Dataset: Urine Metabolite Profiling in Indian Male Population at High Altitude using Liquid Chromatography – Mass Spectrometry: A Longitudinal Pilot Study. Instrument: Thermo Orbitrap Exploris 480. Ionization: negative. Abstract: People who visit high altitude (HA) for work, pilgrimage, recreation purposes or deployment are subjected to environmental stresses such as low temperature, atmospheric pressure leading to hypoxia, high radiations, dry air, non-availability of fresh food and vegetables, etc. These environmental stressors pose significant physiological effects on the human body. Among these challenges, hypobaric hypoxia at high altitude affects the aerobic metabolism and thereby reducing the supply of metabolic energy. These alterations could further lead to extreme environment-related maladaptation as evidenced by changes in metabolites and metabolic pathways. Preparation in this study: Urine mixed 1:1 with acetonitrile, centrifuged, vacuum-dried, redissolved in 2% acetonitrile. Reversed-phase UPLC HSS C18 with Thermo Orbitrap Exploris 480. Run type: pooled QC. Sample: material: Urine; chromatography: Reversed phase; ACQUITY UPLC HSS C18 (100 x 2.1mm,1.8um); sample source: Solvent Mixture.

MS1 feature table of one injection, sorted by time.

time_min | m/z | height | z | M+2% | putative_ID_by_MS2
6.84 | 541.2633 | 9.9e7 | 1 | 6 | C27H41O11-
6.84 | 355.1020 | 7.1e7 | 1 | - | C16H19O9-
6.84 | 879.3259 | 5.6e7 | 1 | 17 |
6.84 | 201.0219 | 3.1e7 | 1 | - |
6.84 | 724.3524 | 2.9e7 | 1 | - |
6.84 | 981.4299 | 2.8e7 | 1 | 20 |
6.86 | 243.1228 | 7.9e7 | 1 | - | C12H19O5-
6.86 | 273.1697 | 2.9e7 | 1 | - |
6.88 | 473.1434 | 8.0e7 | 1 | - | C24H25O10-
6.88 | 387.1644 | 7.6e7 | 1 | - |
6.88 | 325.0917 | 4.7e7 | 1 | - | C15H17O8-
6.88 | 451.1228 | 2.0e7 | 1 | - |
6.88 | 217.0167 | 1.6e7 | - | - |
6.90 | 445.2061 | 4.7e7 | 1 | - | C21H33O10-
6.90 | 225.0760 | 2.6e7 | - | - |
6.90 | 369.1176 | 2.2e7 | - | - |
6.90 | 431.2268 | 1.7e7 | 1 | - |
6.90 | 363.1646 | 1.7e7 | - | - |
6.91 | 339.1071 | 2.8e8 | 1 | - | C16H19O8-
6.91 | 389.0896 | 1.6e8 | 1 | 4 | C16H21O9S-
6.91 | 385.1489 | 3.5e7 | - | - | C18H25O9-
6.91 | 217.1073 | 3.2e7 | - | - |
6.91 | 285.0791 | 2.3e7 | 1 | - |
6.91 | 402.1575 | 1.9e7 | - | - |
6.93 | 259.0271 | 2.1e8 | 1 | 4 | C10H11O6S-
6.93 | 539.2477 | 1.8e8 | 1 | - | C27H39O11-
6.93 | 453.1748 | 3.9e7 | - | - |
6.93 | 477.2322 | 2.9e7 | 1 | 32 |
6.93 | 505.2636 | 2.1e7 | 1 | - |
6.95 | 411.2008 | 6.4e7 | 1 | - | C21H31O8-
6.95 | 283.1176 | 4.0e7 | 1 | - |
6.95 | 403.1593 | 2.8e7 | 1 | - |
6.95 | 383.1518 | 2.8e7 | 1 | - |
6.95 | 287.1489 | 2.6e7 | 1 | - |
6.96 | 401.1437 | 1.4e8 | 1 | - | C18H25O10-
6.96 | 431.1905 | 8.4e7 | 1 | 3 | C20H31O10-
6.96 | 273.0428 | 5.8e7 | 1 | - | C11H13O6S-
6.96 | 393.0998 | 4.1e7 | 1 | - | C19H21O7S-
6.96 | 245.1384 | 2.8e7 | 1 | - |
6.96 | 829.3471 | 2.5e7 | 1 | 15 |
6.96 | 329.0688 | 2.1e7 | 1 | - |
6.98 | 427.1956 | 1.6e8 | 1 | - | C21H31O9-
6.98 | 199.0968 | 8.9e7 | 1 | - | C10H15O4-
6.98 | 269.1496 | 5.6e7 | 1 | - | C13H21N2O4-
6.98 | 411.1644 | 2.4e7 | 1 | - |
6.98 | 453.1207 | 2.3e7 | 1 | - |
7.00 | 439.1591 | 7.0e7 | 1 | - | C21H27O10-
7.00 | 600.2826 | 3.4e7 | 1 | - |
7.01 | 155.1072 | 2.4e7 | 1 | - |
7.01 | 363.1646 | 1.8e7 | - | - |
7.03 | 433.2061 | 4.6e8 | 1 | 3 | C20H33O10-
7.03 | 317.1230 | 1.4e8 | 1 | - | C14H21O8-
7.03 | 270.1337 | 7.5e7 | 1 | - |
7.03 | 541.2635 | 4.7e7 | 1 | - | C27H41O11-
7.03 | 867.4200 | 2.1e7 | 1 | - |
7.05 | 198.1128 | 1.4e8 | 1 | - |
7.05 | 539.2477 | 6.5e7 | 1 | - | C27H39O11-
7.05 | 425.1801 | 3.1e7 | 1 | - | C21H29O9-
7.05 | 423.1645 | 2.0e7 | 1 | - |
7.05 | 973.4613 | 1.9e7 | - | - |
7.06 | 555.1520 | 3.5e7 | 1 | 6 | C25H31O12S-
7.08 | 201.1125 | 6.7e7 | 1 | - | C10H17O4-
7.08 | 337.0917 | 5.7e7 | 1 | - | C16H17O8-
7.08 | 481.2424 | 4.9e7 | 1 | - |
7.08 | 175.0241 | 2.8e7 | - | - |
7.10 | 387.1646 | 1.2e8 | 1 | 3 | C18H27O9-
7.10 | 267.1228 | 4.6e7 | 1 | - | C14H19O5-
7.10 | 327.1438 | 2.9e7 | 1 | - |
7.10 | 443.1906 | 2.2e7 | 1 | - |
7.11 | 343.0843 | 1.2e8 | 1 | 5 | C15H19O7S-
7.11 | 329.1053 | 4.3e7 | 1 | - | C15H21O6S-
7.11 | 273.1697 | 4.2e7 | 1 | - |
7.11 | 245.0479 | 3.9e7 | 1 | - | C10H13O5S-
7.11 | 179.1071 | 3.8e7 | 1 | - |
7.11 | 223.0968 | 3.2e7 | 1 | - |
7.11 | 331.0579 | 2.1e7 | - | - |
7.11 | 237.0759 | 2.0e7 | - | - |
7.11 | 427.1594 | 2.0e7 | 1 | - |
7.13 | 429.2113 | 1.0e8 | 1 | 3 | C21H33O9-
7.13 | 453.1750 | 3.1e7 | 1 | - |
7.13 | 391.1958 | 1.6e7 | 1 | - |
7.15 | 383.1519 | 8.8e7 | 1 | 41 | C19H27O6S-
7.15 | 229.0167 | 7.6e7 | 1 | - | C9H9O5S-
7.15 | 213.1124 | 5.7e7 | 1 | - |
7.15 | 331.0846 | 2.5e7 | 1 | - |
7.16 | 218.0814 | 3.6e7 | - | - | C12H12NO3-
7.16 | 527.2116 | 2.2e7 | 1 | - |
7.18 | 243.0323 | 8.5e8 | 1 | 4 | C10H11O5S-
7.18 | 339.1072 | 1.5e8 | 1 | - | C16H19O8-
7.18 | 277.1071 | 6.5e7 | 1 | - | C15H17O5-
7.18 | 505.2636 | 4.8e7 | 1 | 6 |
7.18 | 679.2221 | 3.1e7 | 1 | - |
7.18 | 479.2268 | 2.9e7 | - | - |
7.18 | 677.2462 | 2.7e7 | 1 | 8 |
7.18 | 163.0758 | 1.8e7 | - | - |
7.21 | 325.1282 | 5.5e7 | 1 | - | C16H21O7-
7.21 | 389.1802 | 5.0e7 | 1 | - | C18H29O9-
7.21 | 411.2008 | 3.1e7 | 1 | 18 |
7.21 | 279.1227 | 2.7e7 | 1 | - |
7.21 | 385.1674 | 1.6e7 | - | - |
7.21 | 435.2218 | 1.6e7 | - | - |
7.23 | 671.2358 | 2.8e7 | 1 | - |
7.23 | 357.0999 | 2.6e7 | 1 | - |
7.23 | 413.1801 | 2.5e7 | 1 | - |
7.25 | 427.1956 | 1.3e8 | 1 | 3 | C21H31O9-
7.25 | 467.1904 | 6.2e7 | 1 | 5 | C23H31O10-
7.25 | 313.1646 | 2.7e7 | 1 | - |
7.25 | 317.1594 | 1.9e7 | 1 | - |
7.27 | 200.1285 | 2.1e8 | 1 | - | C10H18NO3-
7.27 | 225.1124 | 5.9e7 | 1 | - |
7.27 | 304.1213 | 4.5e7 | 1 | 4 | C13H22NO5S-
7.27 | 158.1181 | 2.4e7 | - | - |
7.28 | 415.1957 | 5.9e7 | 1 | - | C20H31O9-
7.28 | 469.2061 | 2.9e7 | 1 | - |
7.28 | 283.1540 | 2.8e7 | 1 | - |
7.28 | 459.2218 | 2.3e7 | 1 | - |
7.30 | 239.0010 | 4.1e7 | 1 | - | C10H7O5S-
7.30 | 441.1749 | 1.7e7 | 1 | - |
7.32 | 341.1228 | 1.9e8 | 1 | 2 | C16H21O8-
7.32 | 329.1594 | 6.2e7 | 1 | - | C16H25O7-
7.32 | 356.1522 | 4.7e7 | 1 | - | C17H26NO5S-
7.32 | 275.0914 | 3.3e7 | - | - |
7.32 | 331.1387 | 2.6e7 | - | - |
7.32 | 683.2531 | 2.5e7 | 1 | - |
7.33 | 220.0970 | 4.6e7 | 1 | - | C12H14NO3-
7.33 | 213.0219 | 2.9e7 | 1 | - |
7.33 | 465.2475 | 1.6e7 | - | - |
7.35 | 481.2060 | 9.2e7 | 1 | - | C24H33O10-
7.35 | 435.2218 | 8.4e7 | 1 | - | C20H35O10-
7.35 | 613.3569 | 4.8e7 | 1 | - | C32H53O11-
7.35 | 319.1387 | 4.4e7 | 1 | - |
7.37 | 175.0241 | 3.2e7 | - | - |
7.37 | 259.0271 | 2.8e7 | 1 | - |
7.37 | 685.2691 | 1.7e7 | 1 | - |
7.38 | 343.1384 | 3.4e8 | 1 | 2 | C16H23O8-
7.38 | 687.2846 | 7.9e7 | 1 | - |
7.38 | 387.1645 | 2.6e7 | 1 | - |
7.38 | 201.1124 | 2.5e7 | 1 | - |
7.38 | 249.1123 | 2.0e7 | - | - |
7.38 | 113.0242 | 1.7e7 | - | - |
7.40 | 352.0846 | 1.8e8 | 1 | 4 | C16H18NO6S-
7.40 | 419.1907 | 3.6e7 | 1 | - | C19H31O10-
7.40 | 675.3210 | 2.7e7 | 1 | - |
7.40 | 316.1213 | 2.0e7 | 1 | - |
7.42 | 331.1751 | 1.5e8 | 1 | - | C16H27O7-
7.42 | 294.1336 | 5.3e7 | 1 | - | C15H20NO5-
7.42 | 583.3102 | 5.0e7 | 1 | - | C30H47O11-
7.42 | 495.2217 | 3.0e7 | - | - |
7.42 | 297.1809 | 2.2e7 | - | - |
7.42 | 511.2166 | 1.8e7 | - | - |
7.42 | 553.2271 | 1.6e7 | 1 | - |
7.43 | 624.3366 | 1.7e7 | 1 | - |
7.43 | 197.8072 | 1.7e7 | - | - |
7.45 | 511.2892 | 1.3e8 | 1 | 6 | C27H43O9-
7.45 | 461.2375 | 1.1e8 | 1 | 13 | C22H37O10-
7.45 | 407.1695 | 6.5e7 | 1 | 3 | C21H27O8-
7.45 | 231.0324 | 5.2e7 | 1 | 5 | C9H11O5S-
7.45 | 227.1280 | 3.7e7 | 1 | - | C12H19O4-
7.45 | 271.1541 | 1.6e7 | 1 | - |
7.47 | 417.2114 | 1.2e8 | 1 | 3 | C20H33O9-
7.47 | 429.1749 | 5.8e7 | 1 | 3 | C20H29O10-
7.47 | 367.1384 | 4.4e7 | 1 | - | C18H23O8-
7.47 | 227.0375 | 2.7e7 | 1 | - |
7.47 | 431.1905 | 2.5e7 | - | - |
7.47 | 215.0375 | 2.2e7 | 1 | - |
7.48 | 222.1127 | 2.5e8 | 1 | - | C12H16NO3-
7.48 | 411.2008 | 3.0e7 | 1 | 25 |
7.48 | 627.3727 | 2.0e7 | 1 | - |
7.48 | 339.1799 | 1.8e7 | 1 | - |
7.48 | 441.2113 | 1.7e7 | 1 | - |
7.50 | 345.1541 | 1.2e8 | 1 | - | C16H25O8-
7.50 | 425.1800 | 3.3e7 | 1 | - | C21H29O9-
7.50 | 354.1366 | 2.8e7 | 1 | - |
7.50 | 423.1645 | 2.7e7 | 1 | 38 |
7.50 | 197.8072 | 2.7e7 | - | - |
7.50 | 359.0792 | 1.9e7 | 1 | - |
7.52 | 343.1748 | 6.0e7 | 1 | 2 | C17H27O7-
7.52 | 300.1264 | 2.1e7 | 1 | - |
7.52 | 330.1370 | 1.9e7 | - | - |
7.53 | 251.1279 | 1.9e7 | - | - |
7.55 | 443.1541 | 4.3e8 | 1 | 4 | C20H27O11-
7.55 | 887.3157 | 4.4e7 | 1 | 12 |
7.57 | 465.2475 | 3.0e8 | 1 | 5 |
7.57 | 409.1852 | 1.2e8 | - | - | C21H29O8-
7.57 | 909.4090 | 8.2e7 | 1 | 19 |
7.57 | 931.5025 | 7.9e7 | 1 | 18 | C50H75O16-
7.57 | 875.4402 | 5.4e7 | 1 | 17 |
7.57 | 853.3467 | 3.8e7 | 1 | 13 |
7.57 | 341.1955 | 1.8e7 | 1 | - |
7.58 | 433.2062 | 4.6e7 | 1 | - | C20H33O10-
7.58 | 811.4096 | 2.9e7 | 1 | - |
7.58 | 835.4092 | 2.1e7 | 1 | - |
7.58 | 455.2269 | 1.7e7 | 1 | - |
7.60 | 229.0531 | 1.5e8 | 1 | 5 | C10H13O4S-
7.60 | 487.2529 | 3.8e7 | 1 | 7 | C24H39O10-
7.60 | 389.1802 | 2.7e7 | 1 | - |
7.60 | 245.1384 | 2.7e7 | 1 | - |
7.60 | 429.2112 | 2.2e7 | 1 | - |
7.62 | 369.1540 | 7.7e7 | 1 | 3 | C18H25O8-
7.62 | 509.2735 | 6.6e7 | 1 | - | C27H41O9-
7.62 | 333.1907 | 1.7e7 | - | - |
7.64 | 411.2007 | 5.2e7 | 1 | - |
7.64 | 345.1904 | 3.9e7 | 1 | - | C17H29O7-
7.67 | 409.1852 | 1.8e8 | 1 | 3 | C21H29O8-
7.69 | 292.0387 | 8.0e7 | 1 | 5 | C12H10N3O4S-
7.69 | 495.2944 | 4.5e7 | 1 | - |
7.69 | 301.1645 | 4.3e7 | 1 | - | C15H25O6-
7.69 | 199.8042 | 2.4e7 | - | - |
7.69 | 443.2269 | 2.3e7 | 1 | - |
7.70 | 413.2164 | 1.5e8 | 1 | 3 | C21H33O8-
7.70 | 250.1439 | 1.9e7 | 1 | - |
7.72 | 419.2270 | 5.0e7 | 1 | - | C20H35O9-
7.72 | 446.2895 | 2.1e7 | 1 | - |
7.74 | 393.1903 | 1.1e8 | 1 | 4 | C21H29O7-
7.74 | 357.1904 | 3.6e7 | 1 | 3 | C18H29O7-
7.74 | 371.1696 | 3.1e7 | 1 | - |
7.74 | 567.3153 | 3.0e7 | 1 | 5 |
7.75 | 378.1001 | 1.9e7 | 1 | - |
7.77 | 465.2475 | 3.0e7 | 1 | - | Androsterone glucuronide, C25H38O8 [M-H]-
7.77 | 185.1176 | 2.3e7 | - | - |
7.77 | 431.2269 | 2.1e7 | 1 | - |
7.77 | 373.1311 | 1.8e7 | 1 | - |
7.79 | 489.2686 | 1.4e8 | 1 | 4 | C24H41O10-
7.79 | 407.1695 | 2.6e7 | 1 | - | C21H27O8-
7.80 | 528.2616 | 6.9e7 | 1 | 5 | C26H42NO8S-
7.80 | 315.1802 | 2.3e7 | 1 | - | C16H27O6-
7.84 | 367.1569 | 3.0e7 | 1 | - |
7.84 | 347.2061 | 2.3e7 | 1 | 6 | C17H31O7-
7.85 | 359.2060 | 2.6e7 | 1 | - | C18H31O7-
7.89 | 311.0947 | 1.6e7 | 1 | - |
7.90 | 371.2060 | 2.1e7 | 1 | - | C19H31O7-
7.92 | 395.2059 | 2.3e8 | 1 | 3 | C21H31O7-
7.92 | 471.2580 | 3.1e7 | 1 | 4 |
7.92 | 791.4195 | 1.7e7 | 1 | 13 |
7.94 | 413.2164 | 4.0e7 | 1 | 3 | C21H33O8-
7.94 | 227.1280 | 2.7e7 | 1 | - | C12H19O4-
7.94 | 254.1752 | 1.6e7 | - | - |
8.01 | 162.0224 | 3.6e7 | 1 | - |
8.01 | 378.1729 | 3.4e7 | 1 | - | C20H28NO4S-
8.02 | 393.1903 | 2.1e7 | 1 | - | C21H29O7-
8.02 | 491.2843 | 1.9e7 | 1 | - |
8.04 | 293.1747 | 1.2e8 | 1 | - |
8.06 | 179.0707 | 2.6e7 | 1 | - | C10H11O3-
8.07 | 369.1726 | 1.4e8 | 1 | 2 |
8.07 | 510.2511 | 2.3e7 | 1 | 7 | C26H40NO7S-
8.11 | 267.1228 | 1.8e8 | 1 | - | C14H19O5-
8.11 | 397.2215 | 8.7e7 | 1 | 3 | C21H33O7-
8.16 | 162.8385 | 2.5e7 | - | - |
8.24 | 160.8414 | 3.0e7 | - | - |
8.27 | 411.2008 | 2.2e7 | 1 | - | C21H31O8-
8.34 | 160.8414 | 4.1e7 | - | - |
8.58 | 449.2526 | 2.0e8 | 1 | 4 | C25H37O7-
8.58 | 485.2292 | 3.2e7 | 1 | 27 |
8.65 | 160.8414 | 4.5e7 | - | - |
8.66 | 162.8385 | 4.4e7 | 1 | - |
8.76 | 160.8414 | 4.0e7 | - | - |
8.84 | 160.8414 | 4.4e7 | 1 | - |
8.96 | 160.8414 | 4.0e7 | - | - |
9.13 | 178.0503 | 5.9e7 | - | - | C9H8NO3-
9.17 | 201.8012 | 1.9e7 | - | - |
9.18 | 195.8103 | 1.4e8 | - | - |
9.20 | 197.8072 | 1.7e8 | 1 | - |
9.28 | 195.8103 | 1.3e8 | - | - |
9.28 | 162.8385 | 3.7e7 | - | - |
9.30 | 178.0503 | 6.2e7 | - | - | C9H8NO3-
9.39 | 197.8072 | 1.7e8 | - | - |
9.43 | 195.8103 | 1.4e8 | - | - |
9.52 | 160.8414 | 3.5e7 | - | - |
9.59 | 178.0503 | 6.5e7 | - | - | C9H8NO3-
9.65 | 160.8414 | 3.0e7 | - | - |
9.83 | 195.8103 | 2.1e8 | - | - |
9.85 | 134.8943 | 3.4e7 | - | - |
9.86 | 197.8072 | 2.6e8 | 1 | 47 |
9.86 | 201.8012 | 2.6e7 | 1 | 8 |
9.86 | 162.8385 | 2.5e7 | - | - |
9.88 | 195.8103 | 2.0e8 | - | - |
9.88 | 134.8943 | 5.0e7 | - | - |
10.06 | 134.8944 | 2.2e7 | - | - |
10.17 | 134.8943 | 2.0e7 | - | - |
10.19 | 178.0503 | 3.0e7 | - | - | C9H8NO3-
10.22 | 160.8414 | 1.8e7 | - | - |
10.30 | 160.8414 | 1.8e7 | - | - |
10.32 | 195.8103 | 1.5e8 | - | - |
10.32 | 134.8943 | 5.4e7 | - | - |
10.32 | 201.8012 | 2.0e7 | - | - |
10.32 | 162.8385 | 1.6e7 | - | - |
10.41 | 195.8103 | 1.2e8 | - | - |
10.54 | 201.8012 | 1.6e7 | - | - |
10.59 | 178.0503 | 1.9e7 | - | - | C9H8NO3-
10.67 | 195.8103 | 7.6e7 | - | - |
10.67 | 178.0503 | 1.8e7 | - | - | C9H8NO3-
10.69 | 197.8072 | 9.4e7 | - | - |
10.69 | 153.8681 | 1.6e7 | - | - |
10.87 | 265.1469 | 5.0e7 | 1 | 5 |
10.90 | 195.8103 | 5.2e7 | - | - |
11.56 | 195.8103 | 1.9e7 | - | - |
14.09 | 132.8675 | 5.5e7 | - | - |
14.09 | 134.8646 | 3.1e7 | - | - |
14.10 | 190.9278 | 2.3e7 | - | - |
14.12 | 178.0503 | 4.0e7 | - | - | C9H8NO3-
14.14 | 160.8414 | 5.1e7 | 1 | 94 |
14.14 | 224.0610 | 3.3e7 | 2 | - |
14.14 | 246.0739 | 2.1e7 | 2 | - |
14.14 | 164.8355 | 1.6e7 | - | - |
14.22 | 178.0503 | 4.0e7 | 1 | - | C9H8NO3-
14.25 | 197.8072 | 1.5e8 | 1 | 49 |
14.25 | 195.8103 | 1.2e8 | - | - |
14.27 | 116.9283 | 1.7e7 | - | - |
14.30 | 178.0504 | 3.3e7 | - | - | C9H8NO3-
14.55 | 195.8103 | 5.5e7 | - | - |
14.86 | 195.8103 | 4.8e7 | - | - |
15.31 | 178.0503 | 3.3e7 | 1 | - | C9H8NO3-
15.35 | 195.8103 | 4.8e7 | - | - |
